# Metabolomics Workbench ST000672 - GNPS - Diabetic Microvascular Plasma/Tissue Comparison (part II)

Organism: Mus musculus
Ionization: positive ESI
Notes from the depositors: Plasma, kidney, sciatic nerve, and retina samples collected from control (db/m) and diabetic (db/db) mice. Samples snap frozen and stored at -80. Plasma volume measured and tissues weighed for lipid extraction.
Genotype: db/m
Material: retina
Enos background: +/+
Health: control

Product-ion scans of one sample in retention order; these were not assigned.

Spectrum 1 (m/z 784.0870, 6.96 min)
184.0726 : 100 / 600.4962 : 20 / 734.5797 : 18 / 724.5171 : 13 / 724.4776 : 13 / 761.5891 : 12 / 760.5967 : 12 / 735.5773 : 10 /
782.5384 : 8 / 757.5558 : 8 / 146.9795 : 7 / 774.5309 : 7 / 763.4511 : 7 / 628.5262 : 6 / 599.4863 : 6 / 578.5338 : 6 /
601.5038 : 5 / 764.4572 : 4 / 763.4741 : 4 / 756.5519 : 4 / 757.5306 : 4 / 627.5280 : 4 / 578.5015 : 3 / 86.0960 : 3 /
782.5786 : 3 / 125.0033 : 3 / 735.6006 : 3

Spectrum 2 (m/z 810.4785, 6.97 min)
184.0738 : 100 / 808.0134 : 26 / 125.0007 : 10 / 524.3700 : 8 / 184.9628 : 6 / 184.8573 : 5 / 185.1685 : 5 / 526.3287 : 4 /
86.0984 : 4 / 506.3608 : 3 / 627.5347 : 3 / 166.0634 : 2 / 185.0672 : 2

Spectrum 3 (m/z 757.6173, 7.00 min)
757.6090 : 100 / 184.0730 : 27 / 698.4749 : 8 / 574.4926 : 5 / 573.4866 : 2 / 552.5157 : 2 / 698.5034 : 2 / 616.5217 : 1 /
755.0905 : 1 / 146.9801 : 1 / 125.0007 : 1 / 739.6588 : 1 / 735.5764 : 1 / 739.5972 : 1 / 734.5765 : 1 / 740.5667 : 1

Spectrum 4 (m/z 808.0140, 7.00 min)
184.0734 : 100 / 787.5992 : 44 / 666.5562 : 37 / 786.5968 : 33 / 788.5969 : 26 / 652.5425 : 20 / 185.0787 : 16 / 749.5849 : 9 /
665.5488 : 8 / 782.5667 : 7 / 764.4716 : 7 / 652.5134 : 6 / 761.5864 : 5 / 760.5834 : 5 / 86.0983 : 4 / 805.0191 : 3

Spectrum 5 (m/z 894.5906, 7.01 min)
836.6104 : 100 / 753.5759 : 24 / 184.0746 : 10 / 811.6006 : 8 / 835.5975 : 5 / 795.5728 : 2

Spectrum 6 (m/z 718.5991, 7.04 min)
184.0735 : 100 / 577.5187 : 28 / 478.3271 : 5 / 716.2816 : 4 / 125.0002 : 3 / 480.3451 : 2

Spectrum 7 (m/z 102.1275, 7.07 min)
102.1294 : 100 / 60.0480 : 63 / 60.0846 : 33 / 58.0687 : 3 / 74.0982 : 2

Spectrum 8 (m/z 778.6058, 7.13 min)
637.5521 : 100 / 386.2789 : 95 / 387.2822 : 71 / 385.2754 : 57 / 393.2977 : 55 / 392.2937 : 39 / 394.3002 : 29 / 760.5565 : 11 /
636.5430 : 8 / 509.2861 : 7 / 510.2894 : 7 / 635.5364 : 6 / 776.0825 : 5 / 308.3045 : 4 / 389.3064 : 4 / 295.3200 : 4 /
307.3006 : 4 / 294.3177 : 3 / 508.2835 : 3 / 309.3085 : 2 / 467.3353 : 2

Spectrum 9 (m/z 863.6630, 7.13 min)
776.5585 : 100 / 184.0739 : 33 / 385.2734 : 27 / 392.2928 : 15 / 635.5405 : 11 / 185.0767 : 4 / 508.2818 : 3

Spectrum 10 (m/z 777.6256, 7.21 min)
386.2770 : 100 / 385.2731 : 90 / 392.2920 : 68 / 636.5415 : 65 / 393.2960 : 58 / 759.5499 : 12 / 509.2847 : 12 / 508.2807 : 8 /
307.2992 : 6 / 635.5388 : 5 / 294.3148 : 5 / 308.3026 : 5 / 775.0773 : 5 / 295.3189 : 4 / 467.3322 : 2 / 466.3292 : 2

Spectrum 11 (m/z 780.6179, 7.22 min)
639.5613 : 100 / 638.5583 : 14 / 637.5516 : 9

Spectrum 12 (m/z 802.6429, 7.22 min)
744.5873 : 100 / 385.2729 : 30 / 184.0731 : 18 / 418.3074 : 17 / 661.5540 : 10 / 759.5172 : 3 / 508.2798 : 2 / 742.5036 : 2

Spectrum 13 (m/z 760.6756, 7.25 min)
184.0730 : 100 / 185.0755 : 26 / 742.6284 : 9 / 758.1876 : 9 / 124.9999 : 6 / 86.0977 : 2

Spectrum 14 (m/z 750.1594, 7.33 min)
579.5323 : 100 / 184.0724 : 51 / 608.5660 : 22 / 720.5256 : 15 / 608.5421 : 14 / 720.5816 : 12 / 606.5679 : 11 / 720.5556 : 10 /
606.5485 : 9 / 609.5427 : 8 / 187.0841 : 7 / 186.0763 : 6 / 185.0774 : 6 / 124.9964 : 6 / 390.2740 : 4 / 707.4969 : 4 /
609.5321 : 4 / 361.2791 : 3

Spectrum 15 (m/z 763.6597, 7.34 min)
184.0730 : 100 / 185.0751 : 38 / 761.1675 : 18 / 125.0000 : 11 / 184.9620 : 6 / 525.3726 : 4 / 86.0980 : 4 / 184.8563 : 3 /
524.3697 : 3 / 580.5364 : 2 / 166.0622 : 2

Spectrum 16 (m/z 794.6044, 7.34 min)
794.5988 : 100 / 653.5447 : 27 / 184.0726 : 11 / 652.5357 : 2 / 763.6008 : 1 / 736.5723 : 1 / 506.3589 : 1 / 651.5328 : 1 /
735.5326 : 1

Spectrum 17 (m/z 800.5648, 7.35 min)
184.0734 : 100 / 659.5750 : 90 / 741.4786 : 53 / 657.5709 : 32 / 757.5121 : 23 / 658.5713 : 22 / 789.6135 : 6

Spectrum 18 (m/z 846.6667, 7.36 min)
788.6124 : 100 / 661.6095 : 25 / 763.6012 : 13 / 184.0726 : 12

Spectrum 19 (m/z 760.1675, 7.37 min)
184.0732 : 100 / 758.1714 : 2 / 124.9999 : 2

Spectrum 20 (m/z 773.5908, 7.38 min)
762.5981 : 100 / 632.5621 : 86 / 184.0722 : 53 / 725.5139 : 14 / 631.5569 : 12 / 601.5165 : 8 / 630.5535 : 7 / 185.0761 : 6 /
605.5493 : 5 / 764.6035 : 5 / 763.6039 : 5 / 478.3272 : 3 / 146.9832 : 3 / 601.5552 : 2 / 579.5450 : 2 / 765.5859 : 2

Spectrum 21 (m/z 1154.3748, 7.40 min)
762.5991 : 100 / 1154.3616 : 82 / 784.5905 : 51 / 588.5311 : 35 / 788.6016 : 20 / 725.5305 : 6 / 588.5042 : 6 / 810.5853 : 5 /
789.6509 : 5 / 788.6281 : 5 / 763.6003 : 5 / 184.0730 : 3 / 763.6218 : 3 / 86.1053 : 2

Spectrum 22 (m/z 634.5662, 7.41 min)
313.2745 : 100 / 617.5140 : 35 / 599.5012 : 24 / 361.2749 : 22 / 287.2377 : 19 / 269.2261 : 11 / 203.1800 : 7 / 133.1020 : 2

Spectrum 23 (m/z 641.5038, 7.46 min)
641.5115 : 100 / 313.2724 : 28 / 311.2390 : 11 / 623.4995 : 9 / 293.2315 : 4 / 269.2292 : 2 / 171.1147 : 2 / 639.5047 : 2 /
606.5295 : 1 / 385.2788 : 1 / 213.1589 : 1 / 385.2646 : 1 / 201.1660 : 1 / 149.0959 : 1 / 639.4494 : 1 / 283.2067 : 1 /
265.1913 : 1 / 131.0863 : 1 / 185.1380 : 1 / 503.4630 : 1 / 227.1824 : 1 / 257.2468 : 1

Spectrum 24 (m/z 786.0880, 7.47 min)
184.0729 : 100 / 726.5110 : 9 / 784.5804 : 9 / 762.5989 : 7 / 602.5186 : 4 / 764.6116 : 4 / 763.6090 : 4 / 125.0007 : 3 /
605.5558 : 3 / 786.0974 : 3 / 767.6353 : 3 / 760.5876 : 2 / 185.0753 : 2 / 580.5381 : 2 / 601.5127 : 2

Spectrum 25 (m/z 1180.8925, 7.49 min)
1180.8943 : 100 / 788.6147 : 56 / 810.5977 : 56 / 789.6193 : 34 / 784.5784 : 28 / 811.6007 : 27 / 762.6030 : 24 / 785.5787 : 15 /
763.6056 : 10 / 184.0728 : 7 / 790.6221 : 7 / 751.5196 : 3 / 605.5449 : 2 / 751.5424 : 2 / 725.5084 : 2 / 627.5333 : 2 /
601.5111 : 1 / 812.5933 : 1 / 812.6206 : 1

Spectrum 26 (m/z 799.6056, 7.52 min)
788.6117 : 100 / 799.5975 : 37 / 184.0728 : 19 / 751.5247 : 14 / 658.5785 : 13 / 627.5303 : 9 / 789.6163 : 8 / 605.5480 : 3 /
504.3451 : 2

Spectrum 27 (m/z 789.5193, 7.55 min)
184.0731 : 100 / 185.0755 : 38 / 787.1008 : 18 / 125.0001 : 8 / 525.3747 : 3 / 86.0979 : 3

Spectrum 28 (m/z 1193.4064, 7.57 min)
810.5983 : 100 / 1193.4066 : 88 / 788.6149 : 79 / 184.0734 : 6 / 811.6134 : 6 / 751.5143 : 5 / 762.5982 : 5 / 785.5905 : 4 /
812.5948 : 4 / 784.6011 : 4 / 789.6250 : 3 / 627.5363 : 3 / 811.5825 : 3 / 789.5894 : 3 / 814.6512 : 2

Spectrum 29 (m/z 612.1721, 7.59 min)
357.0705 : 100 / 355.0677 : 80 / 576.5094 : 63 / 577.5137 : 62 / 314.2751 : 39 / 313.2788 : 34 / 268.9973 : 31 / 221.0832 : 28 /
356.0700 : 28 / 338.2798 : 28 / 401.9863 : 28 / 339.2762 : 25 / 281.0529 : 25 / 337.2713 : 19 / 315.2759 : 17 / 594.5754 : 15 /
267.0069 : 14 / 328.9694 : 14 / 417.0301 : 11 / 147.0648 : 10 / 402.9760 : 10 / 266.9904 : 10 / 223.0874 : 10 / 491.0419 : 10 /
577.4933 : 9 / 487.0374 : 8 / 283.0516 : 7 / 400.9833 : 7 / 595.1692 : 6 / 487.0616 : 6 / 268.0101 : 6 / 416.0350 : 5 /
356.0929 : 5 / 341.3009 : 5 / 340.2848 : 5 / 222.0801 : 4

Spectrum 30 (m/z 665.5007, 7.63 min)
665.5063 : 100 / 609.3965 : 52 / 553.3356 : 35 / 497.2723 : 30 / 496.2664 : 23 / 552.3302 : 17 / 608.3962 : 9 / 440.2045 : 8 /
441.2101 : 8 / 495.2602 : 5 / 648.5570 : 4 / 439.2066 : 2 / 383.1388 : 2 / 630.5449 : 2 / 608.3737 : 2 / 385.1484 : 2 /
328.0830 : 2 / 647.6135 : 2 / 607.4592 : 2 / 301.1562 : 2 / 551.3281 : 1 / 245.0932 : 1 / 550.4778 : 1 / 384.1523 : 1

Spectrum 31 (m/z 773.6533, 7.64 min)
773.6456 : 100 / 632.5673 : 61 / 184.0729 : 26 / 631.5638 : 4 / 762.5957 : 3 / 341.3037 : 1 / 342.3078 : 1

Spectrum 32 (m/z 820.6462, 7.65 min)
762.5991 : 100 / 820.6420 : 29 / 184.0731 : 13 / 679.5656 : 4

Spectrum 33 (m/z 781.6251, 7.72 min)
390.3095 : 100 / 389.3058 : 85 / 640.5744 : 56 / 392.2930 : 48 / 393.2963 : 38 / 513.3173 : 8 / 763.5845 : 7 / 512.3153 : 6 /
639.5689 : 4 / 307.3001 : 3 / 294.3172 : 3 / 308.3034 : 3 / 779.0957 : 3 / 295.3170 : 3

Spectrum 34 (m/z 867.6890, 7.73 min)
780.5884 : 100 / 389.3065 : 33 / 392.2902 : 14 / 639.5736 : 11 / 785.5890 : 11 / 184.0730 : 10 / 262.0505 : 10 / 809.5683 : 5 /
807.5128 : 4 / 512.3178 : 4 / 807.5656 : 3 / 263.0507 : 3 / 185.0782 : 3 / 785.5634 : 3 / 580.5377 : 3 / 726.5451 : 3 /
682.5645 : 2 / 682.6110 : 2

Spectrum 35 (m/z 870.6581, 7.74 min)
812.6147 : 100 / 783.6083 : 73 / 642.5930 : 57 / 641.5914 : 18 / 810.5930 : 17 / 184.0740 : 11 / 785.6092 : 10 / 685.6096 : 10 /
810.5075 : 9 / 504.3373 : 8 / 782.5997 : 8 / 785.5674 : 6 / 811.5546 : 5 / 811.5095 : 5 / 812.6677 : 5 / 782.6265 : 5 /
641.5690 : 4 / 811.5989 : 4 / 783.5532 : 4 / 810.5459 : 4 / 506.3674 : 3 / 835.6848 : 2 / 793.6667 : 2 / 586.3258 : 2 /
687.5756 : 2 / 627.5439 : 2 / 390.2972 : 2

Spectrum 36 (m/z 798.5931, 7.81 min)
798.5970 : 100 / 391.2836 : 23 / 657.5803 : 22 / 149.0230 : 5 / 739.5115 : 5 / 615.5296 : 3 / 184.0716 : 2 / 279.1567 : 2 /
167.0343 : 2 / 755.4937 : 1 / 739.4703 : 1 / 261.1492 : 1 / 784.5783 : 1 / 593.5543 : 1 / 146.9814 : 1 / 408.3093 : 1 /
785.5952 : 1 / 785.5632 : 1 / 786.6199 : 1

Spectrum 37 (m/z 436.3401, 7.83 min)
391.2849 : 100 / 149.0231 : 85 / 279.1588 : 13 / 261.1483 : 9 / 167.0273 : 5 / 401.2331 : 5 / 127.0864 : 3 / 167.0441 : 3 /
71.0868 : 3 / 353.1701 : 3 / 88.1126 : 2

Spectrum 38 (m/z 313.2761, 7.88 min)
313.2747 : 100 / 149.0234 : 37 / 91.0554 : 23 / 205.0876 : 8 / 239.2342 : 5 / 57.0724 : 4 / 95.0877 : 2 / 71.0896 : 2 /
296.2015 : 2 / 257.2433 : 2 / 253.1703 : 2 / 184.1101 : 2 / 109.1011 : 2 / 69.0701 : 2 / 81.0718 : 1 / 65.0429 : 1 /
239.0729 : 1 / 85.1012 : 1 / 257.2553 : 1 / 222.1163 : 1 / 212.1324 : 1 / 183.1024 : 1 / 296.2339 : 1 / 285.1671 : 1 /
102.1317 : 1 / 84.0850 : 1 / 67.0562 : 1 / 88.1128 : 1 / 137.1300 : 1 / 239.1260 : 1 / 229.0869 : 1 / 225.1603 : 1 /
121.0324 : 1 / 85.0264 : 1

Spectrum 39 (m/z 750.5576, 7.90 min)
184.0718 : 100 / 609.5725 : 77 / 185.0768 : 24 / 88.1133 : 22 / 186.0780 : 11 / 608.5657 : 11 / 607.5635 : 10 / 361.2745 : 7 /
511.3885 : 6 / 748.2057 : 4 / 690.4740 : 4 / 690.4268 : 4

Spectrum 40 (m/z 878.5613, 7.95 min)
878.5701 : 100 / 184.0736 : 13 / 791.6247 : 6 / 818.5297 : 2 / 818.5510 : 1 / 790.6027 : 1 / 875.7887 : 1 / 793.6670 : 1 /
861.4799 : 1 / 691.5336 : 1 / 695.4977 : 1 / 693.6633 : 1 / 691.6447 : 1 / 819.5433 : 1
